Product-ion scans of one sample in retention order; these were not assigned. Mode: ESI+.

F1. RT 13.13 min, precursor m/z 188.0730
ABUNDANT at m/z 102.044, 117.054, 129.054.
LESS ABUNDANT at m/z 103.045, 128.046, 188.073.
LOW ABUNDANCE at m/z 89.034, 104.055, 105.059, 115.051, 116.049, 118.058, 130.061, 133.050, 145.050, 146.052, 160.078, 161.073.

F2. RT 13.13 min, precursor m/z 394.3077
ABUNDANT at m/z 394.310.
LESS ABUNDANT at m/z 98.093.
LOW ABUNDANCE at m/z 99.097, 105.068, 107.089, 109.092, 121.067, 125.115, 126.128, 145.098, 150.131, 350.280, 351.285, 364.264, 366.315, 367.315, 378.274, 379.286, 380.285, 381.294.

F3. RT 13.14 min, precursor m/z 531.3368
ABUNDANT at m/z 531.336.
LESS ABUNDANT at m/z 516.310.
LOW ABUNDANCE at m/z 287.148, 288.163, 289.169, 290.184, 301.169, 302.174, 303.187, 314.176, 315.184, 316.191, 341.180, 342.210, 343.217, 344.225, 345.246, 369.242, 371.255, 377.159, 393.665, 395.277, 409.252, 452.160, 459.240, 487.321, 488.305, 489.316, 501.292, 502.287, 503.330, 515.305, 517.309, 518.314, 528.339, 529.313.

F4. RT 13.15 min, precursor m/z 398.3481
ABUNDANT at m/z 98.094, 398.344.
LOW ABUNDANCE at m/z 99.097, 105.067, 107.084, 109.099, 121.099, 126.127, 131.083, 133.099, 145.102, 147.116, 157.101, 159.116, 382.310, 383.315, 396.324.

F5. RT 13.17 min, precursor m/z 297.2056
ABUNDANT at m/z 297.205.
LESS ABUNDANT at m/z 91.048, 99.044, 118.065, 126.122, 132.076, 135.066, 143.109, 145.081, 152.069, 155.058, 179.999, 235.138, 251.119, 255.185, 261.149, 264.070, 266.092, 267.094, 279.133, 280.105, 281.188, 282.124, 283.049, 284.074, 295.084, 295.183.
LOW ABUNDANCE at m/z 93.071, 117.057, 126.997, 162.051, 263.757, 278.145, 278.768, 279.986, 281.865.

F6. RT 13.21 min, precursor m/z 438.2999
ABUNDANT at m/z 438.298.
LESS ABUNDANT at m/z 423.276.
LOW ABUNDANCE at m/z 94.058, 98.091, 105.057, 121.065, 161.091, 250.187, 272.240, 273.114, 276.192, 277.044, 303.190, 333.278, 334.281, 350.280, 366.317, 369.229, 376.281, 378.282, 379.280, 380.266, 382.252, 392.291, 394.280, 395.281, 396.286, 405.237, 410.321, 412.283, 420.234, 421.145, 422.271, 423.421, 424.270, 436.281.

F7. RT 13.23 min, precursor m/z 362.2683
ABUNDANT at m/z 96.040, 362.264.
LOW ABUNDANCE at m/z 95.077, 97.041, 99.095, 101.035, 108.040, 114.129, 116.043, 117.052, 123.034, 161.060, 255.110, 262.077, 290.144, 293.112, 294.036, 297.182, 304.150, 307.139, 308.187, 313.006, 314.057, 317.165, 319.133, 325.108, 327.096, 329.008, 329.180, 330.128, 336.194, 343.189, 344.152, 345.169, 346.133, 360.150.

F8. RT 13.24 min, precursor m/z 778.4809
ABUNDANT at m/z 778.473.
LESS ABUNDANT at m/z 99.043, 273.103, 275.123, 277.044, 279.158, 287.122, 300.003, 316.125, 344.993, 369.166, 373.059, 376.161, 393.113, 395.186, 410.056, 421.275, 455.103, 465.662, 479.275, 507.316, 508.186, 510.175, 513.185, 520.171, 524.321, 558.259, 565.184, 597.020, 620.254, 634.331, 743.423, 761.422, 762.438, 764.407, 771.402.

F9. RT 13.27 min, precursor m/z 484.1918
ABUNDANT at m/z 261.130, 301.069, 397.166, 425.143, 466.236, 482.197.
LESS ABUNDANT at m/z 91.047, 95.085, 105.085, 107.061, 116.073, 121.064, 147.050, 243.069, 254.119, 279.149, 283.164, 286.129, 297.104, 300.103, 308.127, 311.100, 323.060, 333.088, 333.169, 342.190, 351.095, 371.152, 373.023, 383.694, 388.104, 393.123, 415.191, 451.277, 452.282, 481.247.

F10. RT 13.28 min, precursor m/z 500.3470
ABUNDANT at m/z 335.123, 378.129.
LESS ABUNDANT at m/z 105.069, 291.130, 352.143, 353.144, 379.143, 395.161, 482.189, 498.285.
LOW ABUNDANCE at m/z 91.045, 100.073, 107.041, 121.032, 129.087, 134.006, 185.103, 272.177, 283.070, 284.114, 285.053, 287.110, 289.131, 292.131, 299.216, 302.102, 311.241, 337.160, 354.159, 361.205, 376.259, 380.067, 422.160, 434.277, 454.235, 484.270.

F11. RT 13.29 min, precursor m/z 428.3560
ABUNDANT at m/z 426.303.
LESS ABUNDANT at m/z 91.049, 93.065, 94.057, 95.080, 98.092, 107.047, 109.094, 110.021, 119.079, 124.117, 125.061, 146.061, 175.136, 191.114, 249.986, 286.104, 297.131, 301.136, 311.143, 315.224, 329.086, 341.197, 343.124, 361.118, 369.300, 371.422, 380.333, 386.127, 396.334, 398.209, 399.182, 399.345, 410.084, 412.115, 413.321.

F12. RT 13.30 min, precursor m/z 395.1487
ABUNDANT at m/z 98.093.
LESS ABUNDANT at m/z 105.065, 366.315, 379.285.
LOW ABUNDANCE at m/z 93.063, 99.101, 109.102, 119.082, 121.053, 126.129, 133.103, 145.072, 150.126, 152.141, 171.082, 262.104, 320.048, 324.233, 350.258, 351.279, 352.301, 364.253, 367.311, 378.282, 380.288, 381.303, 382.310, 393.159, 393.306.

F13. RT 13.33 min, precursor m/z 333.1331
ABUNDANT at m/z 91.050.
LESS ABUNDANT at m/z 92.053, 116.043, 119.084, 130.057, 315.068, 331.129.
LOW ABUNDANCE at m/z 93.055, 98.064, 99.009, 103.051, 105.071, 106.063, 109.059, 117.089, 120.087, 131.027, 133.103, 180.091, 258.095, 259.109, 260.082, 271.103, 272.168, 273.133, 274.114, 281.170, 289.146, 289.982, 302.037, 304.074, 307.189, 313.120, 314.218, 314.289, 317.063.

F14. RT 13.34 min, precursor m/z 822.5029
ABUNDANT at m/z 292.037, 297.075, 301.088, 303.112, 317.084, 320.147, 329.105, 331.084, 339.175, 341.152, 358.134, 365.210, 367.109, 368.127, 371.245, 389.260, 393.176, 396.157, 403.165, 407.248, 415.188, 427.259, 436.261, 461.183, 463.197, 465.170, 473.200, 493.135, 497.240, 541.142, 658.457, 669.180, 713.278, 805.449, 805.622, 807.481.

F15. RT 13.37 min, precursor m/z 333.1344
ABUNDANT at m/z 91.050.
LESS ABUNDANT at m/z 333.137.
LOW ABUNDANCE at m/z 92.053, 95.008, 103.046, 104.052, 108.047, 120.042, 136.078, 147.051, 167.066, 188.061, 270.110, 275.098, 277.219, 279.234, 281.107, 281.193, 285.195, 287.080, 290.134, 291.153, 297.078, 302.174, 305.171, 314.080, 315.063, 331.214.

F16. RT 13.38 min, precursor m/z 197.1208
ABUNDANT at m/z 89.036, 108.060, 112.037, 116.049, 117.060, 129.048, 151.064.
LESS ABUNDANT at m/z 97.020, 99.038, 103.048, 107.043, 109.067, 115.040, 118.051, 132.051, 144.062, 152.904, 169.077.
LOW ABUNDANCE at m/z 113.027, 130.127.

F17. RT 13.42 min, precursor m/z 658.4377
ABUNDANT at m/z 658.432.
LOW ABUNDANCE at m/z 103.046, 107.080, 120.094, 234.081, 268.129, 269.151, 280.169, 300.111, 315.096, 330.060, 333.128, 341.146, 355.230, 356.100, 361.203, 395.120, 400.363, 409.221, 416.126, 418.240, 442.120, 450.225, 462.053, 472.179, 479.229, 489.147, 508.294, 524.133, 564.322, 616.244, 624.307, 628.268, 640.268, 656.106, 656.388.

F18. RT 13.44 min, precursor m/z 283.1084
ABUNDANT at m/z 265.100, 283.111.
LESS ABUNDANT at m/z 91.049, 102.050, 103.055, 105.065, 115.055, 147.054, 238.071, 254.152, 263.087, 266.094.
LOW ABUNDANCE at m/z 104.046, 111.038, 265.309, 267.821, 267.912.

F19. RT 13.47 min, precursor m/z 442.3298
ABUNDANT at m/z 442.329.
LOW ABUNDANCE at m/z 91.056, 98.090, 99.094, 105.065, 106.066, 107.089, 108.100, 109.099, 110.091, 121.116, 153.073, 256.101, 259.076, 268.075, 279.119, 289.193, 301.159, 309.159, 325.168, 328.065, 353.249, 358.208, 367.119, 369.274, 372.250, 387.256, 397.333, 410.282, 413.116, 422.129, 425.196, 426.300, 428.701, 437.376, 440.241.

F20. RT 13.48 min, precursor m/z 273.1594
ABUNDANT at m/z 92.051, 119.046, 121.075, 122.083, 273.161.
LESS ABUNDANT at m/z 91.047, 95.079, 105.054, 108.070, 109.060, 110.051, 116.066, 120.076, 123.090, 129.063, 135.039, 137.099, 139.082, 151.075, 157.096, 255.071, 255.988, 256.117, 270.099, 271.114.
LOW ABUNDANCE at m/z 97.089, 121.903, 140.902, 257.190, 270.780, 270.959.

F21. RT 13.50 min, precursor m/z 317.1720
ABUNDANT at m/z 315.087.
LESS ABUNDANT at m/z 95.085, 105.027, 107.110, 118.051, 123.013, 130.062, 155.125, 168.077, 259.049, 262.105, 271.081, 281.170, 284.098, 286.047, 286.147, 287.220, 297.060, 299.186, 300.149, 302.135.
LOW ABUNDANCE at m/z 98.039, 103.054, 113.033, 244.175, 254.109, 255.074, 256.079, 271.185, 274.041, 281.078, 282.051, 298.076, 299.049, 301.171, 315.334.

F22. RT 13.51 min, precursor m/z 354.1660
ABUNDANT at m/z 354.164.
LESS ABUNDANT at m/z 324.146, 352.227.
LOW ABUNDANCE at m/z 103.045, 108.032, 111.073, 112.051, 118.058, 136.086, 256.102, 261.126, 264.141, 265.084, 269.195, 274.069, 276.184, 280.166, 292.100, 293.081, 293.160, 294.187, 296.104, 303.279, 303.992, 304.088, 308.089, 320.203, 325.157, 325.270, 326.150, 326.259, 328.197, 334.225, 336.056, 337.190, 352.061.

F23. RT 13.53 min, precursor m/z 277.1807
ABUNDANT at m/z 103.060, 105.074, 126.042, 130.070, 261.118.
LESS ABUNDANT at m/z 91.056, 93.055, 96.037, 104.061, 107.086, 109.012, 110.991, 117.068, 118.059, 120.083, 122.084, 133.051, 144.084, 150.126, 257.101, 258.105, 259.030, 260.106, 262.107.
LOW ABUNDANCE at m/z 275.010.

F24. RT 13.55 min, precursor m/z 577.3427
ABUNDANT at m/z 577.344.
LESS ABUNDANT at m/z 281.130.
LOW ABUNDANCE at m/z 107.081, 109.105, 110.074, 122.074, 123.080, 124.085, 130.047, 225.034, 265.114, 270.233, 277.214, 282.114, 283.120, 296.129, 304.108, 309.143, 317.171, 328.100, 336.181, 366.108, 371.143, 373.118, 384.240, 390.310, 404.138, 416.090, 428.293, 530.198, 548.197, 559.299, 560.331, 561.287, 574.307, 575.310.

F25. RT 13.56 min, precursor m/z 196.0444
ABUNDANT at m/z 91.037, 95.993, 97.001, 105.066, 109.009, 110.002, 123.005, 134.003, 152.013, 181.016.
LESS ABUNDANT at m/z 94.988, 106.064, 106.991, 108.006, 108.076, 111.005, 116.057, 117.088, 120.038, 121.082, 122.018, 124.000, 125.004, 136.031, 137.018, 138.000, 139.080, 140.021, 151.009, 177.996.
LOW ABUNDANCE at m/z 100.010, 108.870, 113.974, 119.025.

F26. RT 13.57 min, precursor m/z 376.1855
ABUNDANT at m/z 270.106, 285.127.
LESS ABUNDANT at m/z 91.048, 94.035, 96.052, 103.038, 105.052, 107.074, 108.036, 112.038, 123.054, 124.081, 143.078, 156.080, 158.063, 232.889, 248.102, 258.052, 271.116, 272.130, 274.076, 276.090, 281.093, 282.193, 283.115, 284.117, 286.125, 292.224, 297.104, 343.123, 349.253, 356.257, 357.232, 360.073, 361.135, 374.196.

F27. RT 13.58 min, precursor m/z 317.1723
ABUNDANT at m/z 315.094.
LESS ABUNDANT at m/z 97.003, 99.985, 104.061, 105.068, 107.066, 119.043, 120.042, 124.008, 133.068, 259.099, 261.084, 272.165, 274.196, 282.059, 284.076, 285.040, 287.065, 298.115, 299.133, 300.075, 308.067.
LOW ABUNDANCE at m/z 91.046, 98.107, 102.046, 122.053, 127.042, 144.070, 167.043, 247.172, 266.099, 269.122, 289.163, 297.117, 298.234, 301.076.

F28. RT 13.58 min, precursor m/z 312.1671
ABUNDANT at m/z 113.026, 298.050.
LESS ABUNDANT at m/z 91.051, 98.003, 99.024, 110.073, 117.076, 120.046, 121.092, 123.006, 123.114, 126.035, 137.025, 144.055, 145.051, 146.040, 266.141, 269.045, 276.294, 277.178, 290.098, 292.107, 294.176, 304.108.
LOW ABUNDANCE at m/z 95.006, 96.039, 107.079, 116.066, 125.096, 252.174, 278.174, 280.091, 281.063, 284.135, 295.236, 308.148.

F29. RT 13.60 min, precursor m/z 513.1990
ABUNDANT at m/z 513.196.
LOW ABUNDANCE at m/z 105.080, 107.088, 115.072, 118.089, 119.047, 122.077, 130.063, 263.143, 285.123, 301.046, 302.074, 305.100, 305.213, 336.179, 337.117, 366.128, 369.273, 398.151, 406.149, 415.182, 416.042, 450.213, 461.198, 467.188, 477.184, 492.176, 493.166, 494.206, 495.167, 496.165, 497.237, 510.237, 510.365, 511.192, 511.342.

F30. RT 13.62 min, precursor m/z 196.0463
ABUNDANT at m/z 94.987, 95.998, 97.000, 107.005, 108.003, 109.007, 110.004, 110.072, 111.010, 122.007, 123.012, 125.008, 134.002, 135.007, 151.011, 152.020, 181.029.
LESS ABUNDANT at m/z 94.060, 95.055, 100.067, 136.020, 137.002, 138.016, 177.989.
LOW ABUNDANCE at m/z 124.086.

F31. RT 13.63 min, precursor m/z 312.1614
ABUNDANT at m/z 126.036, 298.042.
LESS ABUNDANT at m/z 91.054, 93.072, 96.016, 97.107, 103.051, 105.055, 106.059, 107.087, 109.094, 110.094, 113.045, 114.028, 115.057, 118.037, 119.055, 120.042, 120.103, 126.102, 134.105, 195.184, 269.094, 270.142, 272.034, 274.018, 274.122, 277.176, 279.221, 282.131, 295.113, 296.136, 299.039, 300.055, 310.228.
LOW ABUNDANCE at m/z 277.024.

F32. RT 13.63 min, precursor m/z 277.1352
ABUNDANT at m/z 261.079, 261.181, 277.131.
LESS ABUNDANT at m/z 93.070, 97.061, 98.006, 103.056, 109.100, 118.064, 130.068, 131.068, 133.072, 161.076, 166.923, 205.078, 247.142, 259.131, 262.071.
LOW ABUNDANCE at m/z 108.993, 259.843.

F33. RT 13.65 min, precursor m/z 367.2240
ABUNDANT at m/z 367.223.
LESS ABUNDANT at m/z 99.040, 121.112, 331.209, 349.225, 350.168, 365.187.
LOW ABUNDANCE at m/z 94.037, 96.998, 105.066, 107.083, 109.099, 110.062, 133.105, 147.081, 167.098, 173.013, 255.018, 265.083, 266.154, 272.077, 273.111, 284.167, 293.109, 294.007, 297.216, 307.110, 323.243, 333.127, 339.195, 347.118, 348.201, 349.120, 351.252, 352.121, 364.124.

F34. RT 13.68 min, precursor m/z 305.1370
ABUNDANT at m/z 68.925, 106.066, 109.041, 121.071, 130.061, 140.047, 153.082, 257.132, 258.086, 262.092, 273.025, 275.143, 287.066, 287.191, 289.147, 290.019, 303.139, 303.233.
LESS ABUNDANT at m/z 129.068, 244.072, 265.140, 275.302, 278.070.

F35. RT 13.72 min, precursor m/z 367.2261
ABUNDANT at m/z 95.073, 101.054, 105.062, 106.061, 119.096, 121.065, 130.061, 135.105, 147.079, 148.171, 181.098, 261.134, 264.112, 266.157, 267.117, 270.145, 279.072, 289.221, 302.160, 303.159, 311.157, 330.103, 331.224, 332.210, 347.119, 349.244, 352.207, 354.198, 363.365, 365.189.
LESS ABUNDANT at m/z 91.049, 152.059, 275.120, 281.136, 333.103, 351.135.

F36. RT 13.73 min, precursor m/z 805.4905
ABUNDANT at m/z 367.226, 368.231, 403.250.
LESS ABUNDANT at m/z 331.018, 331.228, 349.191, 404.139, 404.230, 405.135, 409.218, 420.098, 789.289.
LOW ABUNDANCE at m/z 101.062, 127.086, 298.162, 299.108, 312.195, 383.818, 384.083, 385.193, 389.102, 395.191, 398.179, 400.198, 407.208, 424.194, 438.173, 440.156, 456.168, 466.260, 501.207, 522.407, 555.221, 561.436, 593.905, 697.251.

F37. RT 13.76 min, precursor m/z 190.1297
ABUNDANT at m/z 105.066, 129.050, 134.065.
LESS ABUNDANT at m/z 102.045, 117.057, 130.057, 147.065, 154.851, 173.036.
LOW ABUNDANCE at m/z 103.066, 107.028, 136.023.

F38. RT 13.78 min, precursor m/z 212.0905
ABUNDANT at m/z 113.037, 140.050.
LESS ABUNDANT at m/z 114.037, 115.045, 141.049, 167.058.
LOW ABUNDANCE at m/z 90.901, 105.074, 109.118, 116.044, 128.064, 129.032, 134.062, 149.130, 154.060, 155.158, 157.049, 166.052, 168.062, 181.080, 183.170.

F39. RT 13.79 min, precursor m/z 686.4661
ABUNDANT at m/z 686.456.
LOW ABUNDANCE at m/z 98.097, 126.986, 127.100, 132.046, 135.055, 241.120, 260.030, 295.179, 305.135, 336.169, 337.099, 340.148, 349.160, 367.222, 371.261, 377.217, 394.305, 396.317, 402.129, 410.255, 418.276, 421.232, 429.082, 441.047, 497.566, 515.206, 517.152, 603.194, 632.088, 650.206, 669.136, 669.324, 671.179, 684.227, 684.371.

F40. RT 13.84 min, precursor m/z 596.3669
ABUNDANT at m/z 271.201, 280.052, 295.087, 298.074, 314.156, 336.066, 348.176, 424.230, 473.137, 477.218, 576.290, 579.309, 580.248, 594.252.
LESS ABUNDANT at m/z 103.070, 121.083, 122.083, 295.202, 301.164, 317.116, 325.129, 327.205, 358.175, 370.047, 379.855, 394.185, 403.086, 412.328, 434.105, 482.116, 503.030, 546.225, 551.251, 576.443, 577.251, 578.171.

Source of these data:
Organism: Bacteria (unidentified marine isolate)
Instrument: micrOTOF-Q II
Material: bacterial culture extract
Extract: ethyl acetate
Insecticidal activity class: C
Medium: A1 liquid medium
Method: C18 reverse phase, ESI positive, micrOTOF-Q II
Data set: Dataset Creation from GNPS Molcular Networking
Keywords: Marine, Bacteria
